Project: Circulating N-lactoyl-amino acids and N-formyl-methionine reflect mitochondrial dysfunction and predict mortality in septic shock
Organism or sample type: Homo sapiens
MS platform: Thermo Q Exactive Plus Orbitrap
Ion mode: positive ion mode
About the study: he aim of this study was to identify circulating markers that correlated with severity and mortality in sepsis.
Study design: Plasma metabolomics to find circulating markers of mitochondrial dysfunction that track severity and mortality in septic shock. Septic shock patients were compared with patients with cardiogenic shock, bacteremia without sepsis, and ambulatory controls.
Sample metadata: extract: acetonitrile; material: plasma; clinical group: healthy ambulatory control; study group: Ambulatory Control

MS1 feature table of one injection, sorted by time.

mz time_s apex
133.103 501 5.9e4
116.067 501 4.9e4
128.954 503 5.7e5
297.041 503 6.5e4
116.066 503 4.4e4
133.093 506 4.2e4
128.954 508 7.4e5
136.062 508 1.5e5
87.046 508 4.4e4
128.954 513 7.7e5
146.980 513 1.2e5
133.092 513 5.0e4
160.902 513 4.2e4
309.166 513 4.0e4
184.920 513 3.5e4
175.113 519 8.8e4
119.082 523 4.1e4
298.188 528 1.4e5
128.954 533 6.8e5
712.993 541 8.9e4
198.037 541 4.4e4
331.054 542 2.9e5
159.149 542 1.9e5
383.965 542 1.2e5
487.951 542 1.1e5
148.061 542 1.0e5
324.002 542 8.1e4
734.976 542 7.2e4
445.969 542 5.5e4
708.038 542 5.0e4
176.103 542 4.3e4
187.072 542 4.0e4
367.991 543 9.6e5
128.954 543 6.6e5
235.093 543 5.8e5
389.973 543 4.6e5
104.071 543 4.1e5
344.014 543 2.0e5
465.969 543 1.5e5
302.020 543 1.3e5
405.947 543 1.2e5
509.933 543 5.1e4
756.957 543 5.0e4
691.012 543 4.6e4
363.036 545 7.9e4
423.987 545 3.7e4
315.099 548 7.3e4
257.074 548 5.2e4
467.951 548 4.6e4
348.014 552 6.7e4
214.032 554 1.2e5
443.986 554 1.1e5
471.977 554 7.0e4
365.996 554 6.3e4
315.095 554 5.9e4
89.035 556 1.2e5
128.954 564 6.6e5
147.077 591 5.6e5
128.954 592 8.1e5
154.061 594 4.2e4
147.113 626 8.5e5
186.912 626 5.6e4
288.088 637 3.6e4
180.904 638 8.3e4
242.908 638 6.6e4
158.922 638 6.5e4
361.020 638 5.4e4
236.899 638 5.2e4
128.954 639 8.9e5
164.930 642 2.9e5
339.038 642 1.1e5
168.946 642 6.7e4
234.918 642 4.5e4
144.066 645 6.3e4
128.954 646 8.4e5
144.928 646 2.6e5
104.992 650 1.2e5
147.113 654 7.1e5
156.077 667 6.3e5
142.948 667 6.0e5
116.071 679 5.0e5
340.884 679 4.5e4
220.926 681 2.7e5
262.907 681 8.2e4
300.892 683 6.2e4
122.081 706 1.1e6
142.948 706 5.2e5
156.077 706 4.8e5
298.903 711 5.7e4
114.066 717 1.5e5
276.921 746 5.3e4
215.016 750 2.6e5
156.077 759 3.4e5
122.081 768 9.1e5
114.066 768 1.5e5
288.196 770 4.9e4
135.081 784 1.9e5
203.053 795 6.7e4
122.081 797 9.9e5
81.070 797 3.8e4
209.073 799 4.0e4
198.944 803 1.7e5
210.061 807 5.0e4
137.133 809 4.6e4
186.107 809 4.4e4
145.050 809 3.7e4
104.107 809 3.5e4
88.039 813 4.0e4
100.039 817 8.0e4
85.029 817 4.0e4
76.039 817 3.9e4
84.045 818 3.6e5
74.060 818 1.8e5
176.962 824 1.6e5
290.906 824 8.0e4
190.107 824 3.9e4
214.090 825 2.6e5
347.017 825 1.6e5
122.060 825 4.0e4
180.087 826 9.4e4
168.998 826 8.3e4
144.066 826 7.6e4
210.988 826 6.6e4
108.045 826 5.2e4
136.076 826 4.5e4
279.030 826 3.6e4
118.069 828 4.9e4
100.051 832 4.8e4
113.060 832 4.2e4
143.070 832 3.7e4
208.991 833 9.7e5
119.086 833 1.8e5
114.066 833 1.5e5
126.055 833 1.1e5
346.020 833 1.0e5
106.069 833 6.7e4
132.075 833 5.1e4
103.050 833 4.7e4
256.973 833 3.8e4
161.024 834 3.7e5
501.199 834 5.3e4
224.965 836 1.1e5
154.061 836 3.6e4
188.092 837 4.8e4
286.968 838 4.9e4
262.077 838 4.5e4
317.943 838 4.1e4
99.044 838 3.7e4
101.017 840 4.5e4
254.975 842 3.2e5
274.932 842 1.3e5
88.058 842 1.0e5
209.990 842 9.9e4
240.998 842 8.4e4
316.979 842 5.8e4
240.000 844 1.1e5
96.995 844 5.4e4
318.939 847 1.7e5
295.191 847 1.6e5
174.973 847 8.8e4
317.172 847 6.9e4
340.248 847 6.4e4
333.146 847 3.7e4
231.066 849 3.9e5
191.074 849 2.7e5
114.066 849 1.6e5
263.056 849 1.5e5
313.983 849 1.4e5
199.009 849 1.2e5
259.061 849 9.6e4
382.200 849 9.5e4
167.037 849 8.4e4
409.200 849 8.3e4
245.024 849 6.6e4
312.147 849 3.6e4
312.987 849 3.5e4
229.050 850 4.9e5
194.118 850 4.5e5
189.058 850 2.9e5
165.022 850 1.3e5
134.118 850 9.9e4
175.985 850 9.2e4
247.040 850 6.8e4
311.163 850 5.9e4
101.060 850 4.7e4
219.069 850 3.5e4
155.974 851 1.4e5
157.975 851 1.2e5
173.985 851 5.5e4
159.970 851 4.1e4
299.258 853 6.0e4
199.001 854 2.2e5
172.133 854 1.6e5
197.001 854 1.0e5
126.066 854 9.9e4
185.081 854 8.3e4
109.101 854 6.3e4
192.088 854 5.5e4
202.108 854 5.2e4
197.989 854 4.7e4
